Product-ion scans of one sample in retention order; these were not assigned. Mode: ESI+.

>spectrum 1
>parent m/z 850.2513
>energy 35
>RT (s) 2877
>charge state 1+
idx,peak_mz,RA
1,249.018,3
2,250.946,5
3,267.043,15
4,281.091,31
5,296.816,6
6,325.096,6
7,341.063,16
8,355.019,100
9,370.895,27
10,429.092,21
11,444.849,28
12,502.771,27
13,518.706,8
14,576.228,10
15,576.880,7
16,813.448,5
17,814.427,64
18,815.557,5

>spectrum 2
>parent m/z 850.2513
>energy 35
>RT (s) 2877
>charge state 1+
idx,peak_mz,RA
1,267.026,20
2,268.069,6
3,281.169,21
4,325.061,18
5,341.017,9
6,342.012,11
7,355.047,100
8,356.021,12
9,370.950,15
10,429.030,21
11,444.881,20
12,445.856,9
13,502.823,26
14,503.994,9
15,576.783,7
16,814.337,55
17,815.207,71
18,815.952,13

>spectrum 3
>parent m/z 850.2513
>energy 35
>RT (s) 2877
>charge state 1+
idx,peak_mz,RA
1,266.953,8
2,268.087,8
3,281.074,16
4,285.007,6
5,341.220,7
6,355.087,47
7,356.041,15
8,357.029,14
9,372.136,8
10,430.121,16
11,444.884,10
12,445.802,7
13,502.575,4
14,503.880,8
15,578.074,5
16,813.748,4
17,815.517,56
18,816.446,100

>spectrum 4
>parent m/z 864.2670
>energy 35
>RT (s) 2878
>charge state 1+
idx,peak_mz,RA
1,248.989,5
2,251.078,7
3,265.186,5
4,267.064,26
5,269.164,4
6,281.089,37
7,296.884,4
8,325.009,12
9,327.008,4
10,341.106,20
11,355.121,100
12,370.907,35
13,429.028,30
14,444.881,31
15,503.016,13
16,518.711,9
17,592.195,3
18,814.415,12

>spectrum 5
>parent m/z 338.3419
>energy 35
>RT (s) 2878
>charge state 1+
idx,peak_mz,RA
1,123.126,3
2,149.125,6
3,156.191,3
4,163.088,5
5,165.149,3
6,177.192,4
7,184.199,2
8,219.153,3
9,226.265,7
10,233.218,2
11,240.152,6
12,282.313,7
13,296.239,3
14,303.302,70
15,321.270,100

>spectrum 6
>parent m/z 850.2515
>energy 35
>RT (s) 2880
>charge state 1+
idx,peak_mz,RA
1,251.036,5
2,265.112,3
3,267.048,14
4,281.066,33
5,296.998,5
6,325.103,8
7,341.133,16
8,355.081,100
9,370.983,25
10,428.928,26
11,444.897,22
12,502.326,3
13,502.992,25
14,518.962,8
15,575.949,3
16,576.607,11
17,813.724,12
18,814.495,59

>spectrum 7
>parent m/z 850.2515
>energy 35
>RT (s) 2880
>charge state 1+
idx,peak_mz,RA
1,267.014,28
2,268.016,9
3,281.065,36
4,325.042,19
5,341.036,10
6,355.013,100
7,356.095,23
8,370.938,31
9,429.085,38
10,430.062,11
11,444.960,29
12,445.823,10
13,502.710,17
14,576.441,14
15,790.856,7
16,814.031,50
17,814.639,74
18,815.494,58

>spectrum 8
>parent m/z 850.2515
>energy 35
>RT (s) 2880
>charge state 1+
idx,peak_mz,RA
1,267.090,17
2,281.103,22
3,282.167,8
4,283.320,9
5,297.002,9
6,355.130,42
7,356.158,31
8,357.046,21
9,371.809,10
10,444.893,8
11,445.955,15
12,502.989,17
13,504.134,8
14,578.368,8
15,814.403,14
16,815.705,82
17,816.603,100
18,833.706,11

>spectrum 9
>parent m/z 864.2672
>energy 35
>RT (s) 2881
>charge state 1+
idx,peak_mz,RA
1,249.020,5
2,250.980,12
3,265.151,4
4,267.066,26
5,281.105,47
6,296.921,5
7,325.073,12
8,327.111,6
9,341.061,27
10,355.123,100
11,370.967,46
12,428.421,8
13,429.053,31
14,444.841,29
15,502.799,19
16,518.925,5
17,576.749,3
18,814.598,16

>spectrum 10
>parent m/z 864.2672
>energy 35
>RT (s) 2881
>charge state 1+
idx,peak_mz,RA
1,251.122,9
2,266.991,29
3,281.052,41
4,282.167,8
5,296.795,5
6,298.989,5
7,325.117,8
8,340.989,25
9,354.997,100
10,356.167,22
11,370.935,41
12,372.049,8
13,428.977,26
14,429.892,11
15,444.812,26
16,445.742,9
17,502.874,10
18,814.604,11

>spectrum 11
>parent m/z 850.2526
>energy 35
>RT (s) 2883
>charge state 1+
idx,peak_mz,RA
1,251.124,5
2,265.109,4
3,267.113,14
4,281.045,32
5,296.985,5
6,325.113,6
7,341.104,15
8,355.151,100
9,370.879,24
10,429.091,23
11,444.897,29
12,502.800,28
13,518.726,6
14,576.102,3
15,576.731,10
16,592.692,5
17,813.386,7
18,814.449,70

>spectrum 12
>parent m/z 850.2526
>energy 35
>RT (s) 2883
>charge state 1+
idx,peak_mz,RA
1,267.042,13
2,281.178,33
3,282.099,11
4,341.007,20
5,355.067,70
6,356.119,9
7,371.012,23
8,428.964,13
9,430.074,8
10,444.899,17
11,446.171,5
12,502.378,6
13,503.097,18
14,518.727,6
15,576.186,6
16,814.476,100
17,815.363,61
18,833.350,7

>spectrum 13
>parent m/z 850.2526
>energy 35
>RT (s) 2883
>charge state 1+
idx,peak_mz,RA
1,269.116,16
2,280.978,30
3,341.194,17
4,342.924,9
5,355.198,61
6,356.115,27
7,357.134,24
8,371.036,7
9,372.947,7
10,429.105,13
11,429.880,8
12,430.923,11
13,445.995,8
14,577.993,10
15,814.841,41
16,815.582,100
17,816.534,76
18,833.618,24

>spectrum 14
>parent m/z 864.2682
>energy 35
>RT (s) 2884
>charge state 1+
idx,peak_mz,RA
1,249.148,5
2,250.991,10
3,265.116,5
4,267.164,23
5,281.141,37
6,296.963,5
7,298.745,3
8,325.202,12
9,341.032,18
10,355.129,100
11,370.875,40
12,415.110,6
13,428.905,33
14,444.890,39
15,502.903,12
16,518.880,5
17,814.186,7
18,815.001,2

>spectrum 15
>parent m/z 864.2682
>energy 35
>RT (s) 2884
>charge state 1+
idx,peak_mz,RA
1,250.895,10
2,267.038,32
3,281.148,38
4,282.219,12
5,325.079,8
6,341.058,30
7,342.057,7
8,355.052,100
9,356.049,15
10,370.880,48
11,371.983,7
12,429.019,37
13,444.929,35
14,445.888,8
15,502.840,18
16,518.847,7
17,814.506,21
18,815.594,11

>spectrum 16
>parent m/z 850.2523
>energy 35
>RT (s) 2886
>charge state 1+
idx,peak_mz,RA
1,249.005,4
2,251.074,6
3,265.122,3
4,266.975,14
5,281.046,36
6,297.106,5
7,325.048,10
8,341.043,16
9,355.052,100
10,370.953,20
11,429.034,28
12,444.849,28
13,502.248,4
14,502.954,24
15,518.827,12
16,576.512,18
17,813.391,5
18,814.465,76

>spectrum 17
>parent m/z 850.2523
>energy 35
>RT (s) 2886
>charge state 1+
idx,peak_mz,RA
1,265.225,9
2,266.911,25
3,281.179,31
4,325.165,10
5,341.063,16
6,355.005,97
7,356.071,21
8,371.038,27
9,428.852,22
10,430.053,14
11,444.869,21
12,445.902,11
13,502.909,26
14,503.954,10
15,576.590,10
16,814.332,88
17,815.036,39
18,815.639,100

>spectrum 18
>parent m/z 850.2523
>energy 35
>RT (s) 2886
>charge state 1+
idx,peak_mz,RA
1,265.067,9
2,267.080,18
3,280.967,24
4,282.036,16
5,282.947,7
6,340.986,11
7,355.065,34
8,356.081,23
9,357.075,15
10,371.970,9
11,429.079,20
12,429.994,8
13,503.705,8
14,519.978,9
15,577.601,8
16,814.870,18
17,815.643,100
18,816.635,49

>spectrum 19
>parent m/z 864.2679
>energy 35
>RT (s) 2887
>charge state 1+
idx,peak_mz,RA
1,251.000,11
2,265.141,8
3,266.972,27
4,281.147,43
5,297.008,5
6,325.107,14
7,341.161,28
8,355.147,100
9,370.456,11
10,371.114,44
11,428.958,40
12,444.798,29
13,502.915,21
14,518.835,14
15,576.596,4
16,814.128,8
17,814.760,15
18,846.229,3

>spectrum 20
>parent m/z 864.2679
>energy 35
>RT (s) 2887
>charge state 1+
idx,peak_mz,RA
1,250.999,10
2,267.056,32
3,281.043,47
4,282.140,7
5,324.957,13
6,341.093,18
7,341.993,6
8,355.034,100
9,356.148,20
10,370.889,40
11,371.924,7
12,428.912,32
13,430.111,8
14,444.833,32
15,445.992,10
16,502.815,23
17,576.639,7
18,814.451,14

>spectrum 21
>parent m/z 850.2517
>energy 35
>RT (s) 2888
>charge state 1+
idx,peak_mz,RA
1,249.151,3
2,251.055,5
3,265.098,4
4,267.086,15
5,281.059,31
6,297.088,4
7,325.100,5
8,341.131,16
9,355.100,100
10,370.937,22
11,428.899,24
12,444.946,28
13,502.827,25
14,518.800,8
15,576.218,8
16,576.846,5
17,813.753,14
18,814.545,59

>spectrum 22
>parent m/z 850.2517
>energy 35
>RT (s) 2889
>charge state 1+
idx,peak_mz,RA
1,267.167,25
2,281.069,42
3,282.164,15
4,296.982,18
5,355.097,100
6,356.094,44
7,370.948,34
8,371.984,13
9,429.042,30
10,444.903,40
11,446.048,13
12,502.560,18
13,503.779,18
14,518.878,16
15,575.800,16
16,814.242,59
17,814.897,35
18,815.583,96

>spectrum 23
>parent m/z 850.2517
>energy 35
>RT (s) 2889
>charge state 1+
idx,peak_mz,RA
1,280.975,17
2,281.980,9
3,342.044,10
4,343.108,8
5,355.064,49
6,356.174,22
7,357.005,14
8,370.974,18
9,371.961,7
10,429.083,14
11,430.033,15
12,446.106,9
13,503.927,10
14,505.062,8
15,814.460,20
16,815.333,37
17,816.193,100
18,816.858,35

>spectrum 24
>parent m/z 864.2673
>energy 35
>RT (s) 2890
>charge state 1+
idx,peak_mz,RA
1,249.054,3
2,251.033,10
3,267.042,23
4,281.043,47
5,284.851,4
6,296.957,5
7,325.106,10
8,327.027,4
9,341.107,20
10,355.118,100
11,370.939,39
12,415.034,4
13,428.968,21
14,444.961,30
15,502.823,19
16,518.764,9
17,576.846,3
18,814.447,21

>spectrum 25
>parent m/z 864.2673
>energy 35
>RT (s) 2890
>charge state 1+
idx,peak_mz,RA
1,251.078,8
2,266.996,26
3,268.095,5
4,281.041,36
5,282.211,11
6,325.025,12
7,341.033,30
8,355.008,100
9,356.116,23
10,370.944,36
11,371.997,7
12,428.925,31
13,430.003,8
14,444.843,28
15,445.982,7
16,502.890,10
17,503.837,5
18,814.429,16

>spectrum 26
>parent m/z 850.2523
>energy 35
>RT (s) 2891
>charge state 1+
idx,peak_mz,RA
1,249.008,4
2,251.140,4
3,265.022,4
4,267.089,15
5,281.102,33
6,297.001,4
7,325.021,9
8,341.165,14
9,355.057,100
10,370.868,28
11,428.949,25
12,444.905,28
13,502.803,32
14,519.008,8
15,576.530,13
16,797.910,3
17,813.473,8
18,814.464,75

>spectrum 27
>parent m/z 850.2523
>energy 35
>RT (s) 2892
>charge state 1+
idx,peak_mz,RA
1,251.119,6
2,267.137,11
3,281.133,24
4,325.210,8
5,341.099,15
6,355.036,86
7,356.083,26
8,370.878,25
9,371.834,7
10,428.980,15
11,444.834,28
12,502.903,19
13,503.828,5
14,518.747,5
15,576.573,6
16,787.020,5
17,814.497,100
18,815.554,59

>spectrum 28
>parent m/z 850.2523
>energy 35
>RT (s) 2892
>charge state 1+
idx,peak_mz,RA
1,266.041,10
2,267.133,10
3,268.093,11
4,281.099,18
5,341.068,9
6,355.040,62
7,356.113,42
8,357.008,12
9,371.064,20
10,372.232,20
11,429.750,11
12,444.788,12
13,504.987,10
14,576.225,10
15,815.048,55
16,816.032,100
17,816.844,96
18,834.738,13

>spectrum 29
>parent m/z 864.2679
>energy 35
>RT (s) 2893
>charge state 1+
idx,peak_mz,RA
1,249.104,5
2,250.984,10
3,265.253,6
4,267.112,25
5,281.043,48
6,296.720,6
7,325.138,10
8,327.113,5
9,341.047,27
10,355.110,100
11,370.872,45
12,428.308,3
13,429.004,33
14,444.907,29
15,503.001,21
16,518.904,7
17,814.386,12
18,845.646,3

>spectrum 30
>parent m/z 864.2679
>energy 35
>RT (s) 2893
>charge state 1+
idx,peak_mz,RA
1,250.954,9
2,265.061,7
3,267.044,23
4,281.087,52
5,282.079,8
6,325.068,13
7,341.003,23
8,341.899,6
9,355.060,100
10,356.021,23
11,370.863,42
12,372.103,15
13,428.965,31
14,430.014,8
15,444.861,39
16,502.803,16
17,814.326,17
18,815.596,7

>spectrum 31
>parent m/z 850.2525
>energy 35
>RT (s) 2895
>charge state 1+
idx,peak_mz,RA
1,250.978,6
2,265.044,4
3,267.005,18
4,281.078,35
5,325.116,6
6,341.028,15
7,355.069,100
8,370.871,24
9,429.036,27
10,444.868,28
11,502.341,5
12,502.942,24
13,518.746,12
14,576.044,6
15,576.698,11
16,813.813,12
17,814.520,57
18,815.606,6

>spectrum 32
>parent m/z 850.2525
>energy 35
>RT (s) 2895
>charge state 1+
idx,peak_mz,RA
1,251.004,5
2,267.092,13
3,281.078,26
4,296.938,12
5,324.984,5
6,341.152,12
7,355.078,100
8,356.129,14
9,370.950,25
10,429.038,19
11,444.960,12
12,502.793,20
13,503.579,6
14,518.793,5
15,576.147,7
16,813.703,6
17,814.456,80
18,815.509,32

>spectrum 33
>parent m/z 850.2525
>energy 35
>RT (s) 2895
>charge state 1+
idx,peak_mz,RA
1,267.037,9
2,281.018,22
3,282.041,11
4,325.105,8
5,355.020,35
6,356.070,32
7,357.120,11
8,370.897,19
9,371.882,13
10,429.792,8
11,430.832,9
12,446.070,17
13,503.862,9
14,576.952,9
15,813.758,7
16,815.014,46
17,815.803,100
18,816.535,51

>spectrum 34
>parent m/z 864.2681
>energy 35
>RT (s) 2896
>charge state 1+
idx,peak_mz,RA
1,249.096,8
2,251.018,15
3,267.111,27
4,269.225,5
5,281.111,41
6,284.866,3
7,325.108,12
8,327.027,4
9,341.143,27
10,355.098,100
11,370.950,48
12,429.015,43
13,444.249,8
14,444.944,37
15,502.325,3
16,502.941,18
17,518.772,4
18,814.489,11

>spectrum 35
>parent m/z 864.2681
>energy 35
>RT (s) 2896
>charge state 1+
idx,peak_mz,RA
1,249.141,8
2,251.088,7
3,267.094,20
4,268.011,7
5,281.116,39
6,296.816,7
7,325.072,10
8,341.083,27
9,355.017,100
10,356.049,21
11,370.956,36
12,371.952,14
13,429.003,30
14,444.900,26
15,445.868,9
16,502.887,15
17,576.535,7
18,814.414,12

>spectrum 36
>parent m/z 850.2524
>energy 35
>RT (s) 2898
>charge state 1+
idx,peak_mz,RA
1,251.147,5
2,265.132,4
3,267.008,17
4,281.077,31
5,297.061,5
6,325.035,7
7,341.047,17
8,355.084,100
9,370.972,24
10,428.991,23
11,444.905,29
12,502.885,23
13,518.979,6
14,576.035,5
15,576.666,9
16,813.478,9
17,814.437,71
18,815.432,6

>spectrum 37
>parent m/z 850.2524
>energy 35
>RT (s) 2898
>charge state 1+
idx,peak_mz,RA
1,249.132,11
2,267.968,13
3,281.013,29
4,325.097,7
5,326.051,7
6,341.015,9
7,355.018,44
8,356.089,38
9,371.216,10
10,428.934,13
11,444.962,35
12,445.852,8
13,503.039,21
14,504.136,12
15,798.680,8
16,814.380,81
17,815.438,100
18,833.249,12

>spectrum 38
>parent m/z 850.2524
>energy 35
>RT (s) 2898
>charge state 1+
idx,peak_mz,RA
1,267.032,7
2,281.065,22
3,342.842,13
4,355.170,19
5,356.259,25
6,356.983,16
7,370.928,15
8,371.905,9
9,429.197,11
10,446.036,12
11,502.779,15
12,504.107,7
13,505.265,8
14,578.601,6
15,814.733,26
16,815.643,41
17,816.471,100
18,833.627,8

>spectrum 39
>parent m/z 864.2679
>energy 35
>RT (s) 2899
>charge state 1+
idx,peak_mz,RA
1,249.092,3
2,251.034,11
3,267.137,29
4,281.147,44
5,296.824,9
6,325.161,13
7,326.824,3
8,341.126,33
9,355.000,100
10,370.447,5
11,371.095,37
12,415.132,6
13,429.041,35
14,445.051,29
15,502.852,21
16,518.837,4
17,813.914,5
18,814.587,5

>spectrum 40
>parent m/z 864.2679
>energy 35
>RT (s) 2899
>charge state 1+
idx,peak_mz,RA
1,251.088,7
2,267.030,21
3,281.077,35
4,325.028,12
5,341.027,24
6,342.094,9
7,355.040,100
8,356.122,20
9,370.950,32
10,371.974,7
11,428.916,28
12,444.815,31
13,445.942,11
14,502.879,16
15,518.863,9
16,813.954,7
17,814.569,14
18,815.487,8

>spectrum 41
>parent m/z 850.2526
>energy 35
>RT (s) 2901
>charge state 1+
idx,peak_mz,RA
1,251.086,5
2,265.131,3
3,267.099,13
4,281.093,33
5,297.101,4
6,325.046,8
7,341.062,14
8,355.039,100
9,370.373,2
10,371.008,24
11,428.985,26
12,444.864,27
13,502.831,27
14,519.080,5
15,576.034,7
16,576.665,8
17,813.680,9
18,814.457,61

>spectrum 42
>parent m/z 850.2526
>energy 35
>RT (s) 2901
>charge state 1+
idx,peak_mz,RA
1,251.144,6
2,267.054,16
3,281.206,21
4,282.119,8
5,325.214,6
6,340.958,9
7,355.177,100
8,356.111,14
9,370.893,24
10,428.909,18
11,430.075,7
12,444.927,35
13,502.500,9
14,503.168,18
15,518.758,15
16,814.059,95
17,814.790,90
18,815.637,38

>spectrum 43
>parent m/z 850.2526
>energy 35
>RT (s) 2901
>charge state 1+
idx,peak_mz,RA
1,250.993,8
2,281.164,11
3,341.069,10
4,355.098,54
5,356.085,36
6,357.032,26
7,370.950,27
8,428.871,14
9,431.061,7
10,445.037,16
11,445.944,7
12,503.248,11
13,577.391,8
14,799.930,6
15,814.788,27
16,815.487,100
17,816.393,96
18,817.138,6

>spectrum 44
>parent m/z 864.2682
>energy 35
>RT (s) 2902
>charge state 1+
idx,peak_mz,RA
1,249.116,3
2,251.098,10
3,265.002,5
4,267.038,23
5,281.162,35
6,297.070,4
7,324.942,11
8,327.247,3
9,341.120,38
10,355.095,100
11,371.037,23
12,429.000,30
13,444.823,25
14,502.854,21
15,518.716,3
16,562.827,3
17,576.712,3
18,814.407,12

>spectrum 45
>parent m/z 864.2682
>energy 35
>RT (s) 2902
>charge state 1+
idx,peak_mz,RA
1,267.041,23
2,281.121,40
3,296.884,7
4,324.960,12
5,341.056,26
6,341.979,10
7,355.041,100
8,356.076,32
9,370.834,36
10,428.979,35
11,429.917,10
12,444.869,33
13,446.069,7
14,502.895,23
15,518.771,8
16,576.455,9
17,814.001,8
18,814.637,12

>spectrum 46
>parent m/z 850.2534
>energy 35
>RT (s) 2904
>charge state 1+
idx,peak_mz,RA
1,250.943,4
2,265.112,4
3,267.137,16
4,281.115,31
5,297.030,3
6,325.092,6
7,341.137,15
8,355.137,100
9,370.884,25
10,429.004,23
11,444.420,4
12,445.023,21
13,502.775,27
14,518.838,8
15,575.876,3
16,576.693,12
17,592.512,4
18,814.401,64

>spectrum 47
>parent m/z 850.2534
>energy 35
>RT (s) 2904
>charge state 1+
idx,peak_mz,RA
1,250.916,10
2,266.941,8
3,268.207,6
4,281.144,27
5,281.947,6
6,325.196,7
7,341.145,18
8,355.069,87
9,356.167,17
10,370.910,15
11,428.938,19
12,430.074,12
13,444.823,13
14,503.021,12
15,518.780,7
16,576.771,12
17,814.288,100
18,815.341,72

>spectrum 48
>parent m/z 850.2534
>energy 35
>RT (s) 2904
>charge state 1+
idx,peak_mz,RA
1,267.086,8
2,281.057,15
3,283.249,10
4,342.073,6
5,355.071,23
6,356.046,37
7,357.009,8
8,370.949,17
9,372.097,8
10,428.930,8
11,444.948,14
12,503.034,17
13,519.728,9
14,577.733,5
15,814.437,13
16,815.470,100
17,816.388,68
18,833.353,6

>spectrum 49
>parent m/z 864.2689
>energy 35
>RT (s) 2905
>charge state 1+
idx,peak_mz,RA
1,249.028,5
2,251.018,5
3,267.136,28
4,281.110,43
5,297.074,8
6,325.132,14
7,327.083,4
8,341.084,22
9,355.065,100
10,370.365,6
11,371.038,37
12,428.991,33
13,444.234,3
14,444.840,31
15,502.653,10
16,518.930,7
17,814.473,6
18,845.651,4

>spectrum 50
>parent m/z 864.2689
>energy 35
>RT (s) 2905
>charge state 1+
idx,peak_mz,RA
1,250.976,11
2,267.108,20
3,281.116,46
4,282.193,9
5,296.958,7
6,325.244,8
7,341.048,26
8,355.058,100
9,356.031,18
10,370.934,54
11,371.965,10
12,429.048,33
13,430.074,13
14,444.870,38
15,445.960,12
16,502.876,12
17,814.207,12
18,815.599,11

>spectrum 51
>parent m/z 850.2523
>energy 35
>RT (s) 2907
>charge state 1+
idx,peak_mz,RA
1,250.973,5
2,265.126,4
3,266.986,16
4,281.167,35
5,296.875,4
6,325.163,8
7,341.093,18
8,355.032,100
9,370.987,24
10,428.992,27
11,444.965,26
12,502.925,25
13,518.898,7
14,576.271,9
15,576.917,5
16,813.430,5
17,814.439,69
18,815.669,4

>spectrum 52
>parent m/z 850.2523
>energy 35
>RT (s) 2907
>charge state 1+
idx,peak_mz,RA
1,250.867,10
2,267.023,25
3,281.101,28
4,325.108,8
5,341.068,16
6,354.993,88
7,356.076,31
8,370.916,29
9,428.906,11
10,429.976,6
11,444.744,38
12,502.916,13
13,518.724,9
14,576.475,11
15,578.480,7
16,813.886,45
17,814.936,100
18,815.787,14

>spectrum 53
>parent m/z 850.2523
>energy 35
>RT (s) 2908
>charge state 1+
idx,peak_mz,RA
1,267.061,19
2,281.353,15
3,282.059,6
4,341.786,9
5,355.038,48
6,356.061,35
7,357.080,14
8,370.967,24
9,428.896,6
10,431.172,10
11,445.352,14
12,502.812,7
13,503.973,22
14,520.234,6
15,799.640,10
16,814.863,19
17,815.598,100
18,816.533,62

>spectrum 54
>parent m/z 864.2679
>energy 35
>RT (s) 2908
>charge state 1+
idx,peak_mz,RA
1,249.135,3
2,251.006,12
3,265.219,4
4,267.092,29
5,281.020,47
6,297.046,9
7,325.121,15
8,327.127,3
9,341.131,30
10,355.124,100
11,370.975,44
12,414.797,4
13,429.041,31
14,444.905,34
15,502.807,18
16,518.312,2
17,519.094,3
18,814.426,12

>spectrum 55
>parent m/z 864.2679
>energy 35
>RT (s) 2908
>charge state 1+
idx,peak_mz,RA
1,251.005,6
2,267.040,27
3,281.048,38
4,296.973,11
5,325.180,10
6,341.147,28
7,342.147,7
8,355.050,100
9,356.163,18
10,370.951,40
11,372.014,7
12,428.936,37
13,430.028,9
14,444.868,37
15,445.967,9
16,502.995,17
17,518.830,6
18,814.501,14

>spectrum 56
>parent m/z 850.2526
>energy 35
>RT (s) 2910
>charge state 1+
idx,peak_mz,RA
1,251.065,5
2,265.158,3
3,267.039,18
4,281.051,37
5,297.139,4
6,325.033,8
7,341.035,14
8,355.060,100
9,370.926,25
10,428.943,26
11,445.037,24
12,502.755,26
13,518.734,8
14,575.991,4
15,576.654,10
16,592.716,3
17,813.535,10
18,814.494,54

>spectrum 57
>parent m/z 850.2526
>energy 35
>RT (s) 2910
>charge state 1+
idx,peak_mz,RA
1,267.140,20
2,268.115,6
3,281.161,32
4,282.087,7
5,341.019,9
6,355.085,75
7,356.078,12
8,371.178,6
9,371.966,6
10,429.112,14
11,429.962,6
12,445.012,12
13,502.824,15
14,503.988,7
15,576.535,12
16,577.770,7
17,814.457,100
18,815.524,58

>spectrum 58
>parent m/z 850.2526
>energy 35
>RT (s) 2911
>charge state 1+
idx,peak_mz,RA
1,281.121,24
2,282.149,15
3,355.036,52
4,356.033,40
5,357.008,31
6,370.912,21
7,414.956,11
8,430.814,14
9,444.371,11
10,445.173,24
11,446.032,11
12,503.897,17
13,504.991,10
14,814.839,26
15,815.495,100
16,816.161,87
17,816.817,40
18,823.690,10

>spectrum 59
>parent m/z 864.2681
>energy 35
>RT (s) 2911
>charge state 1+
idx,peak_mz,RA
1,249.024,9
2,251.102,8
3,265.044,5
4,267.097,28
5,281.077,41
6,296.904,3
7,325.047,12
8,340.998,27
9,355.091,100
10,370.933,36
11,415.028,5
12,429.088,28
13,444.858,40
14,502.909,17
15,518.269,4
16,519.035,3
17,814.062,6
18,814.781,5

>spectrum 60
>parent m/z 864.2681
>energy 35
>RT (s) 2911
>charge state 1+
idx,peak_mz,RA
1,249.048,6
2,250.986,10
3,267.077,21
4,281.120,35
5,296.920,9
6,325.022,10
7,341.158,27
8,355.026,100
9,356.164,25
10,370.915,41
11,371.966,9
12,428.960,36
13,429.957,6
14,444.909,30
15,445.990,10
16,502.879,18
17,814.565,12
18,815.354,8

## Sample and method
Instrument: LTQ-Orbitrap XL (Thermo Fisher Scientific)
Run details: blank or medium control
Project: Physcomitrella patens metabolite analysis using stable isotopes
